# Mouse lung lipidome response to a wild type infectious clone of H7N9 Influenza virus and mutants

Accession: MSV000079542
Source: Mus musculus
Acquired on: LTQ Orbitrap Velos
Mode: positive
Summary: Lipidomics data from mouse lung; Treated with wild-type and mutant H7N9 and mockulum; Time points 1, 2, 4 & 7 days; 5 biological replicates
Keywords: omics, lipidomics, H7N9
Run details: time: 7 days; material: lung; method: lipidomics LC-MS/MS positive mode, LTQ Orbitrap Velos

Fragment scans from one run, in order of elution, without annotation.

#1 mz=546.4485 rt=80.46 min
447.3111,1.00
486.3031,0.04
528.4376,0.12
529.3516,0.18

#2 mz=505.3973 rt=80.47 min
259.0513,0.06
293.1837,0.06
307.1990,0.04
379.3709,0.06
391.3322,0.07
401.0465,0.05
407.4263,0.05
417.4269,0.11
431.4053,0.09
445.4128,0.20
447.2639,0.28
451.5225,0.06
461.5081,0.04
463.3206,0.07
469.3773,0.07
487.4204,1.00
488.5006,0.12
496.9258,0.06

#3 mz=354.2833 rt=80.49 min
103.0675,1.00
175.0201,0.71
336.3618,0.08
337.2118,0.34

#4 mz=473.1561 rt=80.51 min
100.1115,0.04
103.0750,0.16
116.9676,0.19
195.0350,1.00
237.0817,0.39
267.1197,0.05
361.1546,0.09
417.2166,0.11

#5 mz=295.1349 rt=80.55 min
123.1433,0.10
137.0856,0.06
149.1439,0.10
151.1176,0.05
157.0752,0.04
179.2184,0.06
181.1161,0.05
183.2227,0.04
219.2556,0.05
221.2253,0.07
235.1454,0.21
236.2247,0.05
237.1000,0.91
237.9640,0.06
249.2238,0.11
253.1857,0.09
259.2967,0.12
267.2278,0.05
276.2744,0.05
277.2315,1.00
278.2397,0.09

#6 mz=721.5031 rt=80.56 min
100.1116,0.05
184.0722,1.00
185.0765,0.11
703.9424,0.04

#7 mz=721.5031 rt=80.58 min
184.0330,0.32
311.1781,0.08
391.2957,0.09
433.4640,0.09
445.3470,0.10
449.5072,0.10
454.7970,0.09
475.3343,0.11
489.3826,0.10
493.3055,0.09
517.4698,0.09
527.3708,0.10
529.4323,0.09
531.2399,0.13
533.4001,0.10
549.4288,0.08
575.5016,0.10
589.2954,0.11
590.8660,0.09
591.5189,0.08
595.4799,0.12
605.5256,0.13
619.3566,0.10
623.5989,0.17
633.5332,0.10
636.3953,0.08
645.5225,0.18
647.5240,0.25
661.3939,1.00
663.4805,0.22
664.4934,0.11
676.8699,0.10
685.6038,0.15
702.8545,0.11
703.5227,0.79
704.2809,0.15

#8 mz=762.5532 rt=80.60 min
100.1117,1.00
184.0723,0.86
185.0760,0.04
495.2638,0.08
551.3258,0.14
607.3886,0.11

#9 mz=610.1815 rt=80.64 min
149.0441,0.16
221.0831,0.28
239.0936,0.13
266.9982,0.05
281.0499,0.14
283.2619,0.09
285.0081,0.27
299.0604,0.18
344.9749,0.05
355.0681,1.00
400.9830,0.11
415.0339,0.09
418.9932,0.05

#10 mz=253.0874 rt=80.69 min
100.1117,0.08
108.9261,0.66
116.9676,0.08
126.9367,0.14
132.9624,0.22
150.9727,0.05
168.9833,1.00
195.0350,0.08
211.0299,0.19

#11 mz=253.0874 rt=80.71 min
169.0061,0.07
193.0083,0.19
195.0326,0.26
207.1266,0.06
210.9867,1.00
211.7875,0.05
217.1570,0.11
235.1863,0.59

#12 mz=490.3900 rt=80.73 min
141.1228,0.05
169.1200,0.05
244.0972,0.04
255.2859,0.05
281.1588,0.05
305.3110,0.05
315.2106,0.05
355.1429,0.05
358.2573,0.05
360.3248,0.06
362.2822,0.05
369.3295,0.04
377.3799,0.05
385.4452,0.05
391.2701,1.00
392.0810,0.07
402.2400,0.07
409.2464,0.06
416.3935,0.08
427.3834,0.09
430.4532,0.32
431.3696,0.10
432.3415,0.16
433.3520,0.09
434.2748,0.06
445.3461,0.41
448.1988,0.12
450.0823,0.11
454.6586,0.24
455.3727,0.22
471.4336,0.11
472.5315,0.84
473.3701,0.43
474.1947,0.04
475.3041,0.04
481.5870,0.11

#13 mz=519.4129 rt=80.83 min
123.1061,0.08
181.1532,0.05
195.0969,0.05
237.1553,0.05
253.0521,0.05
255.1967,0.11
271.1620,0.04
281.0401,0.06
319.2948,0.05
327.1166,0.08
371.2054,0.04
387.2790,0.07
403.3248,0.06
407.3518,0.08
419.3279,0.08
420.3685,0.11
431.4296,0.10
443.3735,0.05
445.3040,0.11
457.3778,0.05
459.3553,0.30
460.3483,0.07
461.3300,0.33
462.4507,0.06
474.3073,0.08
477.4656,0.07
483.4869,0.11
487.3437,0.06
501.4453,1.00
502.3867,0.24
503.1544,0.11
519.4125,0.62

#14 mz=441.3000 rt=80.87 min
123.0116,0.07
129.0678,0.08
137.0234,0.07
195.0616,0.09
197.1980,0.06
216.9701,0.07
221.1750,0.10
235.2130,0.08
237.1983,0.13
251.2377,0.07
253.1378,0.12
255.1653,0.08
269.2490,0.23
283.2111,0.22
287.2528,0.08
301.2410,0.08
309.1890,0.11
311.1393,0.19
315.1422,0.23
323.2403,0.06
325.2149,0.07
327.3265,0.06
337.3083,0.06
353.2512,0.10
367.3444,0.12
381.2905,0.41
382.4030,0.09
383.2937,0.20
384.2791,0.10
385.3889,0.07
395.4106,0.13
399.3250,0.08
405.4350,0.12
423.2960,1.00
424.2811,0.38
432.7162,0.06

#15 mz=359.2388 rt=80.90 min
101.1315,0.06
123.0974,0.05
137.0567,0.07
138.0289,0.05
151.0987,0.06
153.0906,0.06
195.1544,0.08
197.1157,0.09
201.1169,0.09
211.1043,0.19
227.1056,0.06
228.1101,0.05
235.1980,0.06
237.0902,0.06
247.0990,0.07
255.0853,0.12
257.0687,0.07
258.1953,0.05
260.0926,0.06
271.1720,0.31
275.1877,0.05
281.1855,0.06
283.1878,0.06
285.1532,0.11
296.2504,0.05
299.1107,0.18
301.2154,0.13
313.2830,0.18
314.1753,0.07
317.1745,0.14
323.1591,0.15
324.2570,0.05
329.1999,0.07
341.1490,1.00
342.2006,0.45
359.2384,0.55

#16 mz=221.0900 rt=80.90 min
102.9520,0.03
104.9677,0.09
116.9676,0.06
118.9832,0.77
132.9987,0.05
160.9261,0.04
161.0299,0.49
179.0404,0.18
221.0867,1.00

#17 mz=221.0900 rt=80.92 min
135.0991,0.07
137.0742,0.05
147.1610,0.06
151.0664,0.05
161.0919,0.25
163.1401,0.16
165.0449,0.17
175.1085,0.11
177.1166,0.05
179.0367,0.12
185.1436,0.04
193.0890,0.11
203.0877,1.00
204.0593,0.12

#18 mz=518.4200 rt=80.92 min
100.1118,1.00

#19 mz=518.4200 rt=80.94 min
167.0849,0.05
181.0602,0.05
195.0790,0.06
240.2978,0.06
313.1922,0.09
327.1873,0.10
332.2467,0.07
343.1830,0.06
357.2681,0.09
387.2462,0.11
388.2714,0.14
401.3479,0.05
419.2774,0.60
430.3899,0.06
431.4647,0.06
442.4172,0.06
444.3153,0.14
445.3103,0.07
447.4407,0.07
455.3654,0.06
458.3033,0.23
459.2375,0.12
460.2805,0.22
461.2844,0.09
473.3410,0.30
474.5099,0.07
482.5157,0.09
483.3294,0.17
484.3923,0.06
486.4354,0.06
488.4551,0.06
499.5155,0.16
500.4266,1.00
501.3516,0.68
502.1243,0.05
509.7933,0.09

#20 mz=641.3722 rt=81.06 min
194.9403,0.23
251.1710,0.07
267.1168,0.08
271.0776,0.09
283.1751,0.30
295.1949,0.08
311.2790,0.12
312.2816,0.08
313.1919,0.07
325.1564,0.11
335.1403,0.07
337.1588,0.08
393.4080,0.07
395.1363,0.08
423.3204,0.09
427.2292,0.08
437.2963,0.07
447.3310,0.10
453.3992,0.13
459.3539,0.09
469.3122,0.18
509.3343,0.12
511.3772,0.18
513.2928,0.07
553.3573,0.16
565.3807,0.09
567.4043,0.14
570.4510,0.07
581.3588,0.31
583.3994,0.28
599.4283,0.13
605.5786,0.15
606.4762,0.13
622.6586,0.30
623.5407,1.00
624.4148,0.37

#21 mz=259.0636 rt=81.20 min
113.0872,0.07
123.0771,0.04
139.0932,0.07
153.0512,0.04
153.8476,0.07
155.1404,0.14
156.9845,0.27
160.2089,0.05
161.1105,0.06
170.2116,0.04
175.1594,0.12
177.0958,0.15
183.2285,0.09
186.0971,0.05
194.9972,0.08
196.1953,0.05
198.9100,0.67
199.9001,0.07
201.1626,0.18
202.2001,0.04
203.1863,0.14
205.0169,0.05
213.0627,0.06
214.2603,0.11
215.1964,0.17
216.1378,0.09
217.1165,0.74
222.9142,0.16
231.2573,0.19
241.0910,1.00
242.1617,0.79
243.1921,0.06

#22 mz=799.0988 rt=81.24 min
96.1022,0.06
100.1117,0.14
104.0393,0.05
146.9813,0.16
150.9349,0.05
181.0824,0.07
184.0724,1.00
240.9670,0.05
247.0679,0.05
314.9251,0.13
381.1890,0.06
429.0642,0.50
562.3728,0.06
593.5879,0.06
594.5966,0.07
596.0303,0.05
692.4589,0.06
739.5626,0.10

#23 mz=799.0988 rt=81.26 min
184.0709,0.21
411.0716,0.14
429.1945,0.14
445.3058,0.07
495.3423,0.07
497.5218,0.10
511.2739,0.09
517.4756,0.08
524.4797,0.07
538.4099,0.07
547.3072,0.08
551.5179,0.08
605.2809,0.22
615.6329,0.10
616.7761,0.07
643.5302,0.09
657.5864,0.28
658.9004,0.07
667.4551,0.09
668.5229,0.07
669.6239,0.08
711.3763,0.14
725.5912,0.15
737.7847,0.12
738.9989,0.24
739.6584,0.74
740.7406,0.42
741.7479,0.23
754.4513,0.06
755.6328,0.19
756.7562,0.16
763.6973,0.12
765.6948,0.08
780.7855,0.75
781.7611,1.00
782.6765,0.08

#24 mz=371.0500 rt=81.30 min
111.0616,0.05
129.0074,0.26
147.0453,0.20
195.0427,0.24
241.1961,0.22
259.1676,0.76
268.3020,0.10
269.0266,0.05
283.1508,0.05
294.9834,0.12
297.2659,0.04
311.1041,0.15
313.0674,0.06
329.0402,1.00
352.2639,0.12
353.2195,0.46
354.3090,0.10
355.1094,0.42

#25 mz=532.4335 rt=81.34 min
183.1525,0.04
326.2229,0.06
381.2559,0.06
387.3872,0.05
433.3678,0.43
458.3508,0.05
472.4724,0.06
473.4348,0.07
474.3994,0.10
475.4616,0.07
490.4692,0.04
496.5446,0.05
497.3346,0.05
513.7961,0.09
514.5242,0.55
515.3881,1.00
516.4150,0.07
523.0887,0.04

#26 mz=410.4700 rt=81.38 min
100.1342,0.08
123.0491,0.05
164.1129,0.05
216.9727,0.91
222.2231,0.06
280.2117,0.06
293.1960,0.05
297.1651,0.05
311.2740,0.06
323.2708,0.05
332.3215,0.05
336.2520,0.05
350.2048,0.23
351.1337,0.09
352.2556,0.09
352.9494,0.06
365.2261,0.08
369.1705,0.08
374.4041,0.12
375.3078,0.07
392.2987,1.00
393.2595,0.53

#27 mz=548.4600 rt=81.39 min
97.0638,0.05
100.1117,1.00
101.1149,0.14
195.0329,0.05
305.1399,0.06
317.1823,0.05
353.8121,0.04
548.4589,0.12

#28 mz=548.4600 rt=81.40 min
123.0362,0.05
269.1419,0.04
305.2450,0.10
306.2284,0.14
319.2743,0.05
321.2359,0.05
341.4055,0.07
358.3777,0.04
375.2440,0.04
417.3196,0.07
418.3939,0.07
448.3694,0.12
449.3755,0.45
460.4126,0.05
461.4150,0.08
463.3631,0.07
474.8184,0.06
475.4854,0.14
488.3211,0.26
489.3786,0.08
490.3985,0.20
491.0998,0.12
502.7875,0.07
503.5352,0.10
504.4657,0.06
506.6093,0.05
512.6798,0.09
513.4149,0.07
529.5735,0.11
530.4988,1.00
531.3618,0.54

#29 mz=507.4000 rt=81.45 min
253.0125,0.05
377.2632,0.04
405.3818,0.05
419.3014,0.04
431.3178,0.04
433.3257,0.06
447.2454,0.25
448.4411,0.16
449.3979,0.19
450.0467,0.16
451.2864,0.05
461.4338,0.14
462.4168,0.96
463.2769,0.05
471.4291,0.13
488.7924,0.09
489.4145,1.00
490.3377,0.15

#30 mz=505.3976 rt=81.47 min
151.0981,0.04
282.1206,0.05
283.2704,0.09
294.9743,0.04
299.3417,0.04
311.2589,0.11
317.2467,0.07
331.8410,0.09
335.2589,0.05
359.3237,0.04
393.3669,0.04
405.6666,0.05
407.3864,0.05
411.3656,0.10
417.4200,0.17
431.3334,0.07
443.4373,0.07
445.4930,0.14
447.0551,0.33
448.3118,0.09
460.5231,0.13
463.2572,0.06
477.4431,0.05
487.4153,1.00
488.3869,0.25
496.8543,0.17

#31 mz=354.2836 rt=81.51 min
103.0761,1.00
175.0688,0.71
337.2472,0.30

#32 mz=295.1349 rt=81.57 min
123.0652,0.10
137.1238,0.05
149.1458,0.09
157.0915,0.06
159.2071,0.06
177.1529,0.04
179.1776,0.04
207.1608,0.07
235.1939,0.17
237.0835,0.95
249.1972,0.12
253.1646,0.08
259.1904,0.13
267.2509,0.05
277.2168,1.00

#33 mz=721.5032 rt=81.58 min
100.1121,0.05
123.0405,0.04
184.0723,1.00
185.0757,0.11

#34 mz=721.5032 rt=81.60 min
184.0600,0.29
253.1915,0.11
295.1299,0.11
325.2013,0.07
370.6550,0.08
414.2529,0.08
423.1714,0.08
425.3100,0.08
429.2239,0.12
433.3697,0.09
437.4451,0.09
463.3617,0.08
477.2403,0.14
479.3017,0.09
491.3861,0.14
493.2182,0.09
531.3153,0.10
561.3840,0.08
573.4276,0.12
580.5747,0.09
589.4777,0.09
591.5060,0.18
597.4712,0.21
603.4935,0.15
605.4207,0.14
633.4896,0.17
645.5271,0.09
647.5195,0.12
651.4933,0.07
659.5184,0.08
661.5793,0.70
663.3929,0.27
685.6643,0.17
687.6075,0.09
703.3362,1.00
704.5376,0.20

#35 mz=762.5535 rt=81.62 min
100.1117,1.00
184.0723,0.88
495.2630,0.07
551.3256,0.16
607.3881,0.11

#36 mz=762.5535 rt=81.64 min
184.0055,0.16
577.5599,0.04
607.3721,0.10
663.4948,1.00
744.1426,0.04

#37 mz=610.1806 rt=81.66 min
100.1118,0.04
149.0441,0.16
221.0831,0.27
239.0936,0.13
266.9977,0.04
281.0498,0.15
283.2615,0.09
285.0082,0.32
299.0603,0.19
344.9748,0.05
355.0681,1.00
400.9824,0.11
415.0344,0.10
418.9930,0.06

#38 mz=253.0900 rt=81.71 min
100.1117,0.06
108.9261,0.43
116.9677,0.05
126.9366,0.11
132.9623,0.15
150.9727,0.04
168.9832,1.00
195.0350,0.06
211.0298,0.23

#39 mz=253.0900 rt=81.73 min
168.9278,0.08
193.0172,0.17
194.9991,0.22
207.1751,0.11
210.9695,1.00
217.0864,0.13
235.1691,0.74

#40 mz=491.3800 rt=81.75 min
193.0885,0.05
263.0601,0.06
329.2516,0.06
333.2597,0.04
365.3947,0.05
391.2861,0.09
392.2946,0.13
403.2925,0.19
415.4195,0.04
417.4484,0.10
431.3190,0.33
432.6628,0.09
433.4031,0.16
435.2501,0.13
445.5361,0.06
446.3598,0.06
449.5367,0.09
450.1962,0.07
455.3676,0.14
473.3875,1.00
474.3454,0.19
482.6894,0.07
